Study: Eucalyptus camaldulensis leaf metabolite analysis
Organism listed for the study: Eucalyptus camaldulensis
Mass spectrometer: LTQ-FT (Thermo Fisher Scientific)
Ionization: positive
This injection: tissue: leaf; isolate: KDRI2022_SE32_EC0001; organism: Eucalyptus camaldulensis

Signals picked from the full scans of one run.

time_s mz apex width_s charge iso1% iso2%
1832 601.177 4.1e4 12 - - -
1833 618.204 6.4e4 13 1 22 -
1833 426.197 1.6e4 6 - - -
1833 436.278 1.4e4 10 - - -
1835 623.159 6.6e4 12 1 21 -
1835 829.353 3.1e4 9 1 51 -
1836 379.039 2.8e4 24 - - -
1836 652.282 1.7e4 9 - - -
1836 431.153 1.7e4 10 - - -
1836 523.216 1.6e4 14 - - -
1836 510.255 1.3e4 9 - - -
1838 395.192 4.5e4 14 - - -
1838 412.218 2.5e4 12 - - -
1838 433.114 2.3e4 11 - - -
1838 565.286 2.0e4 8 - - -
1838 271.188 1.4e4 9 - - -
1838 986.389 1.2e4 11 - - -
1839 417.174 2.8e4 14 - - -
1839 657.080 2.4e4 11 1 35 -
1839 635.255 1.3e4 9 - - -
1841 497.164 3.0e4 11 - - -
1842 309.998 3.9e4 64 1 21 -
1842 493.062 2.2e4 11 - - -
1842 499.216 2.0e4 10 - - -
1842 476.250 1.5e4 10 1 28 -
1842 688.273 1.1e4 10 - - -
1844 467.153 3.5e4 11 1 27 -
1844 443.189 2.4e4 13 - - -
1844 438.234 2.2e4 10 - - -
1844 494.260 1.9e4 8 - - -
1844 378.031 1.7e4 10 - - -
1844 445.171 1.4e4 10 - - -
1845 498.232 1.6e4 8 - - -
1845 249.206 1.2e4 78 - - -
1847 462.198 1.2e4 14 - - -
1849 810.402 1.8e4 20 - - -
1851 501.231 4.2e4 13 - - -
1851 665.209 2.6e4 11 - - -
1852 477.231 5.2e4 11 1 21 -
1852 455.249 5.0e4 11 - - -
1852 427.181 3.4e4 11 - - -
1852 472.276 3.3e4 11 - - -
1852 405.201 1.6e4 15 - - -
1852 329.160 1.2e4 16 - - -
1852 347.170 1.1e4 9 - - -
1854 436.291 3.3e4 11 1 30 -
1854 441.246 2.7e4 11 1 23 -
1854 355.173 2.1e4 13 - - -
1854 422.227 2.0e4 11 - - -
1856 516.208 2.7e4 13 1 33 -
1856 499.182 2.5e4 11 - - -
1856 311.149 1.2e4 29 - - -
1858 521.164 3.6e4 13 - - -
1858 481.171 3.0e4 11 - - -
1858 271.188 1.8e4 21 - - -
1858 511.179 1.5e4 11 - - -
1858 494.170 1.1e4 7 - - -
1858 482.227 1.1e4 6 - - -
1860 634.271 1.6e4 13 1 36 -
1860 506.224 1.2e4 9 - - -
1862 639.227 3.0e4 17 - - -
1862 441.210 2.2e4 9 - - -
1862 469.354 1.2e4 59 - - -
1864 426.198 2.1e4 13 - - -
1864 431.153 2.1e4 13 - - -
1864 560.271 1.8e4 13 1 36 -
1864 575.211 1.5e4 11 - - -
1864 570.256 1.1e4 7 - - -
1865 499.216 5.2e4 11 1 24 -
1865 494.260 4.7e4 11 1 19 -
1865 565.226 1.9e4 15 - - -
1865 457.205 1.3e4 15 - - -
1867 459.223 4.3e4 10 - - -
1867 483.264 2.8e4 13 - - -
1867 487.199 2.4e4 12 - - -
1867 481.135 1.9e4 13 - - -
1867 540.948 1.1e4 26 - - -
1869 433.114 5.4e4 11 1 23 -
1869 615.227 4.3e4 11 1 19 -
1869 610.273 3.2e4 10 1 19 -
1869 631.131 3.2e4 11 - - -
1869 377.042 3.0e4 26 - - -
1869 653.113 1.9e4 11 - - -
1869 487.224 1.9e4 12 - - -
1869 648.157 1.8e4 11 - - -
1869 482.269 1.3e4 10 - - -
1871 587.232 1.3e4 11 - - -
1873 419.228 1.5e4 7 - - -
1873 665.279 1.4e4 9 - - -
1873 378.031 1.3e4 20 - - -
1875 668.220 6.2e4 13 1 28 -
1875 673.175 3.9e4 11 1 34 -
1875 651.193 1.9e4 11 - - -
1875 441.210 1.8e4 11 - - -
1875 593.221 1.2e4 13 - - -
1877 633.183 1.5e4 13 - - -
1877 485.200 1.3e4 11 - - -
1878 386.239 7.0e4 13 - - -
1878 391.183 3.9e4 13 1 17 -
1878 525.232 3.1e4 13 - - -
1878 391.200 1.8e4 13 1 41 -
1878 480.244 1.8e4 9 - - -
1878 488.307 1.3e4 25 - - -
1878 386.229 1.1e4 11 - - -
1880 493.263 4.1e4 34 1 21 -
1880 503.250 3.3e4 13 - - -
1880 581.139 1.7e4 10 - - -
1880 520.276 1.6e4 12 - - -
1882 384.187 5.6e4 11 1 18 -
1882 362.172 2.2e4 13 - - -
1882 367.141 2.0e4 14 - - -
1882 367.133 1.7e4 13 - - -
1882 362.186 1.7e4 11 - - -
1882 384.177 1.4e4 11 - - -
1882 426.234 1.3e4 13 - - -
1884 389.142 7.4e4 13 1 21 -
1884 367.160 5.7e4 11 - - -
1884 367.127 4.0e4 13 1 15 -
1884 436.218 3.7e4 10 - - -
1884 900.446 2.2e4 13 - - -
1884 465.218 1.9e4 12 - - -
1884 853.369 1.6e4 6 - - -
1884 603.108 1.6e4 10 - - -
1884 349.149 1.3e4 11 - - -
1884 601.310 1.3e4 13 - - -
1884 905.402 1.2e4 12 - - -
1886 482.244 5.9e4 12 1 22 -
1886 487.199 5.7e4 14 1 21 -
1886 441.173 4.2e4 11 - - -
1886 482.268 3.9e4 12 1 25 -
1886 482.254 2.9e4 12 - - -
1886 951.444 1.7e4 9 - - -
1888 529.096 2.3e4 10 1 31 -
1888 507.096 2.1e4 10 - - -
1888 667.245 1.8e4 8 - - -
1889 377.042 3.2e4 27 - - -
1889 505.265 2.8e4 6 - - -
1889 235.183 1.8e4 13 - - -
1889 591.206 1.3e4 8 - - -
1891 436.218 4.4e4 9 1 30 -
1891 462.198 4.3e4 11 - - -
1891 478.229 3.4e4 16 - - -
1891 445.171 1.9e4 8 - - -
1893 388.158 4.0e4 16 - - -
1894 483.184 4.2e4 16 - - -
1894 467.153 2.8e4 11 - - -
1894 236.184 2.4e4 30 - - -
1894 485.200 1.9e4 13 - - -
1894 461.187 1.3e4 16 - - -
1894 811.404 1.2e4 22 - - -
1896 462.206 1.8e4 25 - - -
1896 480.245 1.6e4 11 - - -
1897 393.105 3.0e4 6 - - -
1897 389.164 2.7e4 9 - - -
1897 311.995 1.9e4 25 - - -
1897 355.173 1.2e4 7 - - -
1898 848.357 1.5e4 7 - - -
1898 853.313 1.3e4 15 - - -
1900 501.065 4.4e4 12 - - -
1900 309.998 3.4e4 6 - - -
1900 479.067 2.5e4 12 1 21 -
1901 763.244 4.4e4 10 1 55 -
1901 393.121 2.8e4 15 - - -
1901 625.213 1.6e4 20 - - -
1901 409.184 1.5e4 12 - - -
1901 266.584 1.3e4 16 - - -
1901 501.197 1.1e4 7 - - -
1903 388.150 6.2e4 14 1 12 -
1903 369.118 5.6e4 11 - - -
1903 393.105 4.2e4 9 1 21 -
1903 741.262 3.9e4 12 - - -
1903 623.232 3.8e4 9 - - -
1903 353.124 3.1e4 14 - - -
1903 758.289 2.9e4 10 1 61 -
1903 434.143 2.3e4 14 - - -
1903 329.159 2.2e4 8 - - -
1903 545.258 1.3e4 9 - - -
1904 593.221 2.9e4 9 - - -
1904 618.277 2.5e4 9 - - -
1904 404.228 1.1e4 9 - - -
1906 891.238 2.4e4 10 1 33 -
1906 521.156 1.6e4 12 - - -
1906 643.225 1.5e4 22 - - -
1906 588.266 1.4e4 9 - - -
1906 886.316 1.4e4 10 - - -
1907 329.160 5.9e4 10 - - -
1907 516.190 5.2e4 11 1 24 -
1907 869.310 5.0e4 9 - - -
1907 521.145 3.8e4 11 - - -
1907 699.287 3.1e4 6 - - -
1907 481.171 2.8e4 9 - - -
1907 1107.457 2.8e4 7 - - -
1907 311.149 2.6e4 13 - - -
1907 886.282 2.5e4 9 1 46 -
1907 657.080 2.5e4 9 - - -
1907 499.182 2.2e4 14 - - -
1907 371.134 1.8e4 14 - - -
1907 612.210 1.7e4 31 - - -
1907 347.162 1.7e4 9 - - -
1907 1019.270 1.6e4 10 - - -
